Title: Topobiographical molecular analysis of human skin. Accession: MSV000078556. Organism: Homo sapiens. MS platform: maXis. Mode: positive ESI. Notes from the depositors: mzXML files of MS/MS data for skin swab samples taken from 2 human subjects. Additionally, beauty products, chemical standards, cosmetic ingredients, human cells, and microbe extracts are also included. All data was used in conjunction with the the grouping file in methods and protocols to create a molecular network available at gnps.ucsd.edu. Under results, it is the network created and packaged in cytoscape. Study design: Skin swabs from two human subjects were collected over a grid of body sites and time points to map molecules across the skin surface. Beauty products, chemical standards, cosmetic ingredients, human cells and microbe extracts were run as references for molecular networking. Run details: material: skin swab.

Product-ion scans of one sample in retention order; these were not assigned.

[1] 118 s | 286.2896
95.0552 (38), 115.0771 (38), 117.0911 (92), 125.0955 (67), 131.1061 (80), 136.1155 (40), 139.1082 (67), 145.1213 (75), 149.1270 (78), 153.1279 (100), 159.1369 (43), 173.1524 (68), 174.1562 (40), 177.1591 (50), 187.1656 (85), 191.1703 (60), 215.1042 (43), 216.2020 (40), 237.2140 (65), 243.2248 (53), 247.2417 (60), 253.0909 (50)

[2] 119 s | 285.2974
101.0592 (46), 103.0733 (59), 118.1018 (35), 123.1125 (53), 125.0943 (34), 135.1147 (34), 149.1310 (55), 151.1441 (49), 171.1068 (34), 182.1583 (58), 187.1690 (46), 191.1774 (50), 195.1715 (36), 215.2007 (73), 243.2327 (100), 247.2397 (49), 248.2412 (43), 265.2499 (51), 266.2557 (49), 269.0744 (58), 283.1523 (57), 283.2598 (39)

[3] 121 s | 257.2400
95.0862 (19), 101.0592 (22), 103.0747 (100), 104.0765 (20), 107.0843 (22), 117.0897 (26), 121.0989 (24), 131.1035 (48), 135.1171 (33), 145.1227 (33), 149.1291 (32), 153.1260 (20), 159.1353 (70), 163.0754 (22), 163.1450 (45), 167.1398 (20), 173.1537 (34), 181.1628 (20), 187.1738 (20), 195.1660 (19), 219.2061 (36), 237.2214 (20)

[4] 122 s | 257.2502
95.0869 (25), 103.0750 (100), 107.0826 (15), 109.1012 (23), 111.0791 (24), 117.0902 (43), 121.0980 (21), 131.1056 (24), 135.1160 (23), 139.1098 (41), 145.1201 (47), 149.1304 (32), 153.1287 (33), 159.1375 (16), 163.1480 (20), 167.1433 (25), 173.1530 (46), 174.1542 (16), 187.1707 (25), 201.1828 (39), 219.2104 (49), 237.2213 (19)

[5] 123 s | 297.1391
100.0862 (3), 113.1325 (5), 114.1300 (4), 121.0367 (4), 121.1045 (3), 123.1135 (6), 136.0772 (4), 145.1168 (4), 156.0746 (4), 201.0480 (3), 201.1918 (6), 219.2060 (5), 219.9396 (3), 222.2398 (3), 239.2344 (17), 257.2448 (100), 258.2503 (20), 275.2601 (18), 276.2627 (8), 277.7995 (4), 295.1134 (5), 297.1421 (6)

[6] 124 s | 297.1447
95.0843 (10), 101.0572 (6), 103.0743 (11), 111.1213 (6), 117.0915 (5), 121.1023 (5), 123.0816 (6), 130.0482 (5), 139.0315 (6), 139.1477 (5), 149.1367 (6), 151.0096 (6), 181.1585 (6), 201.1842 (8), 225.2221 (5), 239.2345 (15), 257.2454 (100), 258.2491 (42), 275.2577 (28), 276.2615 (7), 279.1248 (6), 297.1422 (20)

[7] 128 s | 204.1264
104.0508 (6), 131.0590 (23), 132.0808 (5), 132.9963 (5), 140.0908 (6), 156.0770 (5), 158.0679 (5), 158.1176 (5), 159.1145 (5), 162.0546 (7), 163.9406 (8), 175.0310 (15), 176.0320 (5), 196.0529 (6), 202.0421 (100), 202.1771 (9)

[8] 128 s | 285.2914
97.0661 (29), 103.0736 (87), 115.0728 (57), 117.0959 (30), 121.1014 (29), 135.1201 (32), 157.1245 (34), 159.1359 (42), 169.1914 (29), 173.1557 (32), 181.1553 (30), 188.0358 (32), 201.1816 (42), 209.1911 (35), 229.2130 (43), 243.2300 (51), 248.2403 (100), 265.2531 (90), 283.0598 (29), 283.1486 (97), 283.2003 (34), 283.2589 (53)

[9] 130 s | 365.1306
120.0783 (6), 148.0534 (5), 167.0685 (4), 173.0524 (6), 201.1269 (5), 213.1522 (6), 232.0824 (6), 243.0955 (4), 265.1492 (6), 285.2779 (5), 301.1381 (5), 303.1010 (7), 307.1538 (5), 345.1326 (4), 349.1404 (5), 349.3187 (6), 354.2297 (5), 363.1675 (7), 363.2527 (4), 365.1334 (100)

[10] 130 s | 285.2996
96.0873 (44), 107.0844 (60), 109.0983 (74), 111.0773 (44), 117.0921 (67), 125.0948 (72), 135.1147 (42), 145.1024 (46), 173.1502 (65), 177.1538 (42), 186.0780 (42), 191.1795 (60), 199.2085 (42), 209.1855 (51), 215.2044 (68), 247.2459 (63), 259.9947 (42), 261.2384 (60), 262.0054 (42), 265.2496 (84), 283.1523 (100), 283.2649 (54)

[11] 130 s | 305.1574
94.0409 (8), 103.0758 (5), 107.0823 (5), 112.0790 (4), 123.0419 (5), 137.0581 (28), 138.0613 (8), 139.0620 (6), 163.0356 (5), 167.0866 (5), 185.0786 (4), 186.1241 (6), 191.0632 (5), 205.0936 (5), 224.0600 (5), 239.2332 (6), 264.2532 (5), 271.1067 (6), 284.0541 (5), 285.2754 (10), 303.2890 (6), 305.1553 (100)

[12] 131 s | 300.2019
94.0403 (9), 95.0845 (5), 103.0760 (11), 117.0878 (8), 123.1157 (9), 133.0846 (8), 137.0585 (16), 153.0689 (5), 163.1444 (5), 185.0851 (6), 201.1804 (7), 216.1991 (7), 233.0132 (6), 239.2345 (19), 240.2336 (8), 253.1194 (5), 257.2454 (100), 258.2497 (24), 268.1457 (6), 275.2543 (23), 276.2578 (8), 283.1747 (18)

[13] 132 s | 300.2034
101.0592 (6), 103.0726 (7), 117.0895 (12), 121.0432 (4), 122.0365 (8), 129.0865 (5), 133.0975 (5), 137.0588 (10), 149.1297 (9), 154.0643 (5), 201.1861 (8), 239.2345 (24), 241.2486 (5), 257.2458 (100), 258.2489 (19), 259.2488 (5), 268.0872 (5), 275.2569 (40), 276.2583 (6), 277.1537 (5), 283.1743 (6), 285.2792 (8)

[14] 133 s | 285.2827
97.0983 (55), 103.0746 (100), 111.0802 (76), 117.0880 (49), 121.0997 (51), 131.1056 (73), 135.1143 (54), 139.1115 (45), 145.1195 (39), 156.0845 (39), 159.1367 (51), 167.1444 (63), 173.1537 (65), 181.1561 (58), 187.1663 (94), 195.1708 (68), 201.1880 (56), 215.1974 (44), 229.2147 (61), 233.2140 (34), 247.2377 (85), 283.1534 (49)

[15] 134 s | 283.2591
95.0843 (48), 103.0760 (46), 109.0665 (44), 122.1064 (64), 123.1168 (52), 139.1104 (100), 149.1319 (78), 163.1476 (46), 173.1509 (48), 205.1221 (52), 205.2008 (50), 209.0733 (52), 215.1973 (78), 219.1970 (50), 225.1058 (48), 229.2150 (54), 243.2307 (58), 251.0928 (46), 264.1595 (48), 265.2496 (48), 267.1245 (80), 274.1432 (48)

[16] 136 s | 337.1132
116.0688 (100), 118.0651 (75), 120.0783 (89), 122.0449 (71), 169.0868 (75), 170.0655 (71), 185.1219 (75), 187.0638 (100), 189.0923 (71), 208.0568 (75), 220.9608 (68), 225.1475 (96), 256.2669 (68), 257.2481 (71), 293.1903 (89), 300.1255 (50), 316.1456 (68), 319.1131 (71), 321.1924 (86), 322.1516 (79), 334.1733 (68), 335.1407 (86)

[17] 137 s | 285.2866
93.0672 (29), 109.1018 (54), 121.1001 (48), 123.1147 (54), 125.0948 (60), 135.1154 (48), 149.1305 (39), 153.0542 (29), 162.1281 (29), 163.1466 (52), 173.1021 (33), 174.1657 (29), 181.1534 (42), 187.1624 (67), 188.1722 (31), 211.2061 (29), 228.9191 (29), 235.0937 (31), 244.2312 (45), 247.2396 (41), 283.1121 (30), 283.1480 (100)

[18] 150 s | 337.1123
121.1000 (82), 151.0389 (100), 221.0937 (70), 231.0204 (93), 231.1201 (70), 239.0762 (70), 272.1387 (74), 293.1732 (74), 313.1368 (78), 318.2204 (96), 321.1443 (70), 321.3188 (48), 335.1474 (59), 335.1772 (67), 335.2216 (74)

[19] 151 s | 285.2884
96.0858 (30), 97.1013 (52), 103.0743 (100), 107.0855 (30), 121.1056 (34), 125.0946 (69), 135.1178 (40), 139.1121 (63), 153.1234 (42), 160.1443 (33), 168.0980 (30), 195.1761 (47), 197.1484 (31), 215.1909 (48), 216.2048 (30), 229.2108 (54), 243.2324 (54), 251.1273 (31), 265.1377 (41), 265.2623 (46), 266.2606 (46), 283.1524 (87)

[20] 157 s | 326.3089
103.0744 (10), 111.1171 (6), 123.1173 (6), 125.0925 (7), 131.0682 (6), 135.1151 (6), 137.0581 (7), 137.1414 (6), 139.0385 (8), 140.0447 (6), 149.1318 (6), 175.0392 (11), 176.0388 (6), 267.2680 (19), 268.2727 (11), 284.3155 (7), 285.2767 (100), 286.2799 (24), 287.2868 (6), 291.2395 (6), 303.2870 (19), 304.2934 (9)

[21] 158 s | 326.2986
95.0857 (5), 123.1165 (5), 127.1445 (7), 137.0586 (4), 137.1325 (4), 151.1442 (3), 153.1354 (3), 167.1419 (5), 167.1778 (3), 174.1238 (3), 181.1294 (4), 184.1386 (3), 191.1072 (3), 201.1802 (3), 249.2553 (4), 265.2500 (4), 267.2651 (12), 285.2771 (100), 286.2791 (24), 303.2897 (22), 304.2927 (4), 315.2203 (3)

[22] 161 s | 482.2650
151.0398 (32), 153.0492 (36), 176.9951 (32), 181.0485 (53), 196.1031 (35), 200.1103 (33), 219.1247 (32), 239.0855 (39), 250.1014 (32), 257.0952 (35), 257.2450 (30), 265.0939 (32), 265.1385 (53), 267.1557 (100), 268.1559 (52), 269.1527 (33), 285.2718 (44), 287.1554 (36), 313.0812 (33), 383.1339 (35), 410.2469 (36), 482.2629 (79)

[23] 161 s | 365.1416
91.0548 (83), 123.0551 (96), 127.1467 (79), 128.0630 (79), 137.0577 (79), 160.1243 (100), 163.0813 (79), 190.0614 (83), 195.1160 (79), 206.0943 (79), 232.1370 (83), 232.9920 (83), 240.0272 (92), 243.0966 (79), 250.1832 (92), 265.1560 (79), 293.1598 (88), 303.2844 (79), 311.1740 (79), 319.2003 (79), 328.1819 (100), 332.1376 (83)

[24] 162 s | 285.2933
103.0744 (100), 109.0977 (39), 121.0987 (70), 135.1187 (64), 139.1089 (70), 153.1280 (54), 163.1458 (62), 167.1447 (44), 171.1328 (62), 177.1591 (61), 181.0517 (43), 187.1699 (38), 191.1802 (39), 195.1753 (43), 201.1779 (54), 205.1904 (38), 215.1957 (56), 233.2075 (38), 239.0856 (38), 243.2321 (44), 247.2413 (67), 283.1556 (57)

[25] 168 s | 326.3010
95.0475 (8), 123.1125 (7), 131.1024 (7), 137.0554 (11), 141.1305 (6), 156.0846 (10), 163.0742 (8), 165.0882 (6), 195.1744 (7), 201.1805 (10), 207.2090 (9), 209.1970 (7), 210.0490 (7), 249.2542 (7), 267.2625 (22), 284.0877 (8), 285.2769 (100), 286.2827 (41), 287.2847 (12), 293.0850 (9), 295.1267 (7), 303.2868 (16)

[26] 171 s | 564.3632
133.0808 (6), 159.1120 (5), 177.1079 (18), 178.1164 (9), 185.1165 (5), 206.9657 (5), 265.1688 (9), 309.1902 (9), 314.0846 (5), 317.0159 (6), 321.1319 (6), 480.4836 (5), 483.7095 (5), 523.2815 (8), 528.2322 (6), 538.3513 (5), 539.2374 (6), 547.3301 (100), 548.3318 (19), 549.3536 (12), 561.5394 (6), 564.3563 (73)

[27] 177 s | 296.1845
95.0863 (6), 97.0975 (6), 103.0516 (5), 137.1275 (5), 199.1272 (7), 219.0177 (5), 221.1353 (6), 231.1234 (7), 239.2353 (54), 239.2917 (5), 240.1536 (5), 240.2406 (4), 254.0028 (6), 257.2462 (100), 258.2462 (19), 263.0753 (5), 273.0252 (6), 274.0413 (5), 275.2524 (15), 279.0602 (6), 293.0748 (6), 294.1445 (7)

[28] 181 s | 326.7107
95.0843 (6), 97.0994 (5), 138.1304 (6), 145.1239 (6), 193.1971 (6), 211.0691 (8), 219.0862 (6), 241.0879 (7), 242.0675 (6), 249.2587 (16), 267.2666 (49), 268.2666 (12), 280.8797 (6), 285.2782 (100), 286.2776 (19), 291.1513 (6), 303.2877 (17), 309.2044 (6), 311.1270 (14), 318.1882 (11), 324.1841 (9), 325.1938 (7)

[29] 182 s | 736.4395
99.0448 (7), 133.0628 (7), 160.0990 (7), 175.1167 (9), 181.0436 (8), 200.1467 (8), 202.0922 (7), 203.0543 (9), 209.0502 (8), 248.0085 (8), 265.1031 (8), 315.1741 (9), 344.0988 (8), 396.0638 (8), 445.2483 (9), 475.2116 (8), 597.6210 (8), 603.1970 (8), 686.8436 (9), 719.4059 (25), 720.3979 (19), 736.4318 (100)

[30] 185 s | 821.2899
101.0631 (10), 135.1140 (9), 197.0816 (10), 217.1091 (10), 220.1163 (12), 295.0451 (10), 331.1018 (11), 337.0960 (9), 343.1074 (9), 395.2096 (9), 445.1720 (14), 446.1885 (9), 452.2015 (13), 483.1069 (11), 485.1621 (10), 549.1769 (11), 632.1724 (10), 633.1791 (100), 634.1832 (36), 635.1859 (14), 657.1538 (10), 696.6008 (11)

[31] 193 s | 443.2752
145.0952 (5), 147.0512 (5), 149.1270 (5), 186.0292 (5), 233.0781 (100), 234.0816 (27), 255.1511 (6), 261.0954 (6), 276.1550 (10), 347.1668 (6), 391.1989 (8), 400.3766 (6), 411.7100 (5), 426.2459 (5), 428.8111 (5), 434.7628 (6), 435.2619 (9), 436.7741 (5), 437.2354 (14), 441.1551 (6), 441.2033 (5), 443.2763 (10)

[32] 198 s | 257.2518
103.0750 (100), 111.1201 (41), 125.0924 (22), 131.1033 (33), 145.1191 (28), 149.1305 (25), 154.1319 (21), 163.1445 (36), 163.1701 (24), 169.0790 (21), 173.1516 (40), 182.1541 (21), 185.1543 (27), 187.1700 (36), 192.1860 (23), 197.8358 (23), 201.1810 (32), 208.2174 (21), 219.2070 (25), 221.1115 (56), 237.1343 (22), 255.0634 (27)

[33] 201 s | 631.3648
133.0871 (20), 197.1345 (14), 253.1636 (15), 267.1600 (14), 287.1415 (15), 365.1380 (15), 379.1358 (15), 460.2017 (15), 475.1161 (16), 495.2776 (16), 514.2833 (16), 544.8517 (16), 605.3004 (15), 619.8629 (31), 620.3648 (28), 621.9017 (16), 622.3439 (45), 622.8384 (20), 628.3846 (38), 628.8799 (42), 629.3893 (18), 631.3592 (100)

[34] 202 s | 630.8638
109.0706 (9), 133.0844 (28), 243.1234 (12), 308.1544 (9), 317.1715 (13), 337.6786 (9), 349.1911 (15), 365.1310 (14), 393.2059 (12), 437.2320 (12), 569.3080 (11), 611.3527 (10), 615.4385 (10), 619.8674 (24), 620.3759 (23), 621.3676 (20), 622.3475 (30), 622.8495 (15), 624.6417 (10), 628.3829 (41), 628.8824 (40), 630.8551 (100)

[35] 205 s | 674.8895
133.0838 (23), 137.0576 (17), 151.0371 (18), 167.0717 (11), 199.0919 (15), 295.0777 (11), 305.1506 (14), 313.0898 (17), 343.0953 (22), 345.1617 (11), 365.1393 (15), 372.2285 (12), 437.2350 (11), 445.2668 (11), 525.2842 (11), 620.1826 (11), 663.9001 (14), 664.3972 (30), 666.3683 (26), 672.4129 (88), 672.9123 (36), 674.8819 (100)

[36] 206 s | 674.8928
129.0683 (15), 133.0844 (32), 151.0361 (23), 181.0484 (51), 267.1471 (15), 313.0905 (24), 337.1044 (20), 350.1886 (23), 357.1767 (16), 419.2346 (15), 481.2691 (25), 525.2857 (15), 638.3510 (17), 663.8878 (20), 664.3926 (16), 666.3769 (20), 666.8782 (22), 669.6381 (15), 672.4023 (53), 672.9075 (33), 673.2408 (17), 674.8862 (100)

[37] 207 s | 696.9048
102.0609 (12), 111.0465 (10), 113.0591 (15), 133.0854 (19), 137.0584 (15), 155.0690 (14), 177.1088 (11), 264.1077 (11), 283.1734 (15), 337.0970 (12), 339.2295 (10), 481.2683 (18), 640.6588 (11), 685.9099 (14), 686.4098 (18), 686.9035 (17), 688.3900 (20), 688.8810 (18), 694.4205 (36), 694.9248 (40), 695.2228 (11), 696.8948 (100)

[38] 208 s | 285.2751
89.0548 (9), 103.0750 (17), 107.0830 (9), 111.0437 (12), 111.0780 (9), 120.0826 (10), 125.0975 (14), 135.1148 (16), 137.1321 (9), 149.1322 (19), 159.1395 (10), 171.1691 (9), 181.0864 (16), 181.1544 (17), 202.1827 (10), 225.0878 (11), 229.2139 (13), 247.3077 (9), 251.1841 (11), 265.2554 (9), 269.1526 (12), 285.2769 (100)

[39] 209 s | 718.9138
133.0853 (29), 153.0811 (13), 155.0738 (17), 166.0833 (12), 181.0476 (32), 307.1920 (14), 312.2163 (14), 331.1870 (14), 343.0915 (17), 349.1913 (15), 350.1998 (13), 437.2313 (13), 674.1734 (15), 674.2509 (16), 707.9221 (17), 708.4227 (19), 710.4045 (16), 716.2212 (13), 716.4352 (93), 716.9329 (55), 717.2517 (21), 718.9167 (100)

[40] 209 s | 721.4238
123.0882 (16), 133.0837 (22), 149.0935 (13), 163.0762 (12), 179.1174 (13), 181.0506 (25), 246.1429 (13), 265.1394 (14), 305.1557 (14), 309.1570 (18), 391.2081 (13), 435.1248 (13), 437.2401 (17), 570.3333 (12), 670.8324 (13), 678.7031 (13), 710.3961 (24), 717.8927 (14), 718.3826 (31), 718.9136 (100), 719.4088 (76), 719.9169 (28)

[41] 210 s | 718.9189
133.0856 (39), 135.0725 (16), 177.1141 (18), 181.0493 (25), 182.0499 (18), 195.1154 (18), 199.0598 (23), 283.0832 (30), 283.1722 (24), 332.1121 (18), 343.0950 (23), 391.2042 (18), 433.2151 (17), 481.2672 (39), 525.2932 (18), 707.8691 (18), 707.9324 (30), 708.4235 (39), 710.4074 (25), 716.4302 (100), 716.9357 (41), 718.9088 (97)

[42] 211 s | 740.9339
103.0495 (16), 130.1094 (16), 133.0849 (28), 142.0910 (16), 194.1119 (16), 195.1159 (17), 323.1873 (22), 325.1812 (26), 327.1970 (20), 437.2354 (18), 470.1371 (18), 481.2511 (18), 665.8724 (18), 695.2322 (18), 729.9390 (19), 730.4393 (44), 732.4102 (29), 737.4353 (24), 738.4395 (100), 738.9503 (54), 739.2200 (30), 740.9233 (99)

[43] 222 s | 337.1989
123.0374 (20), 161.0665 (17), 181.0603 (15), 214.0674 (22), 243.1730 (15), 261.1371 (15), 263.1231 (15), 289.0890 (17), 295.1938 (12), 319.1966 (23), 335.1453 (33), 335.1844 (54), 337.1969 (100)

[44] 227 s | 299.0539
95.0841 (4), 158.9730 (8), 159.9783 (4), 160.9712 (18), 174.9905 (4), 200.9861 (10), 202.9822 (16), 223.0712 (5), 237.0914 (7), 238.0905 (4), 239.2357 (11), 255.0095 (7), 257.0054 (12), 257.2451 (52), 258.2486 (9), 269.0763 (4), 275.2583 (10), 276.2561 (8), 297.0541 (83), 297.1433 (5), 297.2332 (6), 299.0500 (100)

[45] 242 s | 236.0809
105.0319 (14), 117.0906 (4), 123.0132 (4), 123.1191 (5), 127.0771 (8), 135.1141 (4), 137.1321 (4), 141.0207 (5), 143.0001 (5), 145.0168 (5), 152.0669 (5), 163.0739 (41), 165.1622 (4), 172.0521 (4), 192.0703 (4), 192.9585 (5), 203.0629 (4), 217.1058 (10), 221.0761 (5), 223.0730 (4), 225.0938 (4), 236.0787 (100)

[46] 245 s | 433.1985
101.0592 (15), 111.0429 (55), 113.0567 (21), 114.0619 (9), 114.1129 (7), 127.0758 (11), 155.0691 (100), 156.0737 (9), 173.0811 (22), 199.0915 (9), 213.1087 (8), 215.1420 (8), 217.1024 (24), 227.1253 (25), 245.1400 (17), 261.1289 (10), 345.1502 (18), 389.1783 (61), 390.1745 (17), 391.1883 (9), 401.2147 (31), 413.2133 (12)

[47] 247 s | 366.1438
109.0955 (71), 123.0462 (71), 183.0447 (89), 233.1587 (82), 234.1160 (86), 243.0960 (89), 249.1494 (68), 265.1457 (86), 279.1543 (86), 295.2021 (71), 301.0930 (71), 315.1564 (82), 315.2009 (100), 341.2336 (46), 347.1813 (71), 364.2034 (50), 364.2565 (89)

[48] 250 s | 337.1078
121.0979 (9), 135.1164 (8), 136.0981 (9), 147.0801 (9), 168.9886 (8), 196.1003 (8), 205.1962 (9), 228.1557 (8), 285.2080 (9), 294.2545 (8), 297.1115 (11), 302.2604 (8), 317.1894 (9), 321.2032 (9), 335.1824 (11), 335.2229 (8), 337.1037 (100)

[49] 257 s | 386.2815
107.0474 (14), 113.9792 (8), 123.0375 (8), 123.9831 (8), 131.0591 (8), 133.0995 (8), 135.1141 (8), 137.0949 (16), 142.0981 (10), 151.1514 (8), 157.9929 (11), 171.1016 (8), 182.0879 (21), 192.0758 (9), 211.1306 (10), 213.0331 (8), 214.1740 (8), 225.0640 (10), 225.1028 (9), 347.9636 (10), 384.2407 (22), 386.2774 (100)

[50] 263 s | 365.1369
117.0649 (6), 127.0772 (6), 147.1163 (6), 151.0781 (6), 162.0901 (6), 175.0143 (7), 177.0877 (6), 189.1276 (7), 191.0715 (7), 223.0939 (6), 235.1273 (6), 287.1150 (6), 313.1129 (6), 327.1778 (7), 354.7014 (6), 357.8799 (6), 363.2042 (6), 365.1342 (100)

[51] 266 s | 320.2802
102.0569 (17), 105.0695 (16), 151.0390 (16), 158.1004 (15), 161.0237 (17), 176.0336 (15), 183.0556 (16), 191.0356 (20), 200.0397 (40), 202.0442 (15), 203.0487 (19), 219.1382 (21), 220.1430 (20), 254.2436 (15), 266.2515 (24), 275.2504 (15), 284.2575 (59), 300.1865 (21), 302.2675 (100), 303.2717 (21), 304.2662 (15), 318.2961 (21)

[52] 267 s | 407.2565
95.0571 (12), 95.0823 (8), 111.0375 (6), 114.9769 (6), 121.0381 (11), 139.0499 (24), 151.0536 (7), 163.0762 (7), 166.0654 (6), 175.1142 (6), 185.0462 (6), 197.1234 (6), 217.1459 (13), 229.1447 (16), 311.1914 (6), 357.2596 (6), 375.2439 (7), 376.6779 (7), 385.2226 (6), 404.2727 (6), 405.2109 (7), 407.2518 (100)

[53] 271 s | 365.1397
107.0844 (49), 107.9688 (54), 119.0847 (61), 145.1024 (51), 151.0805 (46), 161.1271 (46), 243.1030 (51), 247.1077 (49), 297.2212 (56), 301.1622 (56), 307.1920 (49), 341.2319 (63), 348.2546 (68), 363.1875 (61), 363.2260 (32), 363.2542 (100)

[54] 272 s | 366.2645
107.0741 (44), 111.0772 (37), 129.0661 (37), 133.0995 (44), 149.1391 (44), 152.1110 (40), 159.0819 (44), 168.0440 (44), 182.1099 (37), 225.0729 (37), 243.0939 (25), 244.2283 (58), 249.1025 (50), 283.1514 (37), 286.9060 (38), 348.2483 (81), 349.2538 (87), 351.2311 (38), 359.2388 (37), 363.2405 (63), 364.2546 (31), 366.2604 (100)

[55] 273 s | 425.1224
95.0863 (6), 120.0806 (5), 125.0970 (5), 158.0780 (5), 165.1291 (5), 185.0462 (5), 240.2312 (7), 256.0284 (6), 261.1180 (6), 266.1571 (5), 309.1013 (4), 315.1774 (5), 334.1735 (5), 359.2466 (5), 363.1346 (5), 367.1770 (5), 393.2559 (5), 410.0929 (19), 411.0877 (5), 423.2308 (6), 423.3112 (9), 425.1198 (100)

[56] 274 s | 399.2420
179.0350 (40), 185.0571 (40), 191.0687 (40), 210.1038 (43), 229.0876 (56), 239.0703 (38), 267.0639 (38), 269.0451 (56), 283.0589 (60), 284.0639 (68), 286.0481 (38), 302.0802 (38), 308.0675 (38), 311.0375 (43), 315.9585 (36), 327.0966 (51), 340.0652 (52), 355.0460 (38), 358.7719 (41), 367.2532 (62), 370.1035 (43), 399.2377 (100)

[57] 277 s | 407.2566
97.0602 (34), 97.9712 (34), 109.0956 (36), 111.0479 (31), 121.0382 (100), 130.0527 (34), 139.0536 (37), 144.1054 (36), 183.0287 (30), 185.0083 (33), 239.1409 (36), 241.0664 (52), 251.0518 (30), 261.1050 (30), 317.1681 (33), 324.9339 (31), 347.1778 (34), 369.1605 (30), 386.2378 (49), 405.1507 (45), 405.2215 (84), 405.2602 (79)

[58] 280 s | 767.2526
116.0603 (8), 137.0949 (7), 145.1000 (7), 357.2370 (7), 363.1989 (7), 365.0992 (77), 365.1314 (29), 365.9930 (7), 366.0979 (17), 367.0969 (7), 367.1501 (7), 367.2263 (7), 395.0692 (34), 397.0735 (8), 422.2245 (9), 425.1207 (100), 426.1209 (40), 431.7639 (7), 435.2327 (7), 443.1575 (7), 509.0937 (7), 694.8391 (7)

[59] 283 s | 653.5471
105.0674 (8), 127.0748 (10), 135.0077 (8), 137.0180 (8), 162.0014 (12), 169.0816 (8), 195.1103 (9), 219.1234 (9), 249.1501 (8), 280.2665 (9), 289.2782 (9), 316.2794 (18), 337.0963 (24), 338.1117 (9), 338.2657 (100), 339.2694 (17), 340.2656 (13), 355.1056 (8), 369.2520 (10), 401.2401 (8), 409.1621 (14), 620.5936 (11)

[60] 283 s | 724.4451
121.0388 (6), 167.0917 (6), 176.1417 (6), 189.1059 (8), 194.0509 (8), 197.0954 (10), 223.0967 (6), 250.2576 (6), 288.2861 (8), 298.2696 (7), 316.2836 (11), 317.2884 (11), 334.2914 (14), 335.2130 (8), 337.1071 (11), 406.1713 (8), 409.1612 (100), 409.4215 (7), 410.1625 (45), 411.1584 (8), 567.3411 (6), 622.3829 (7)
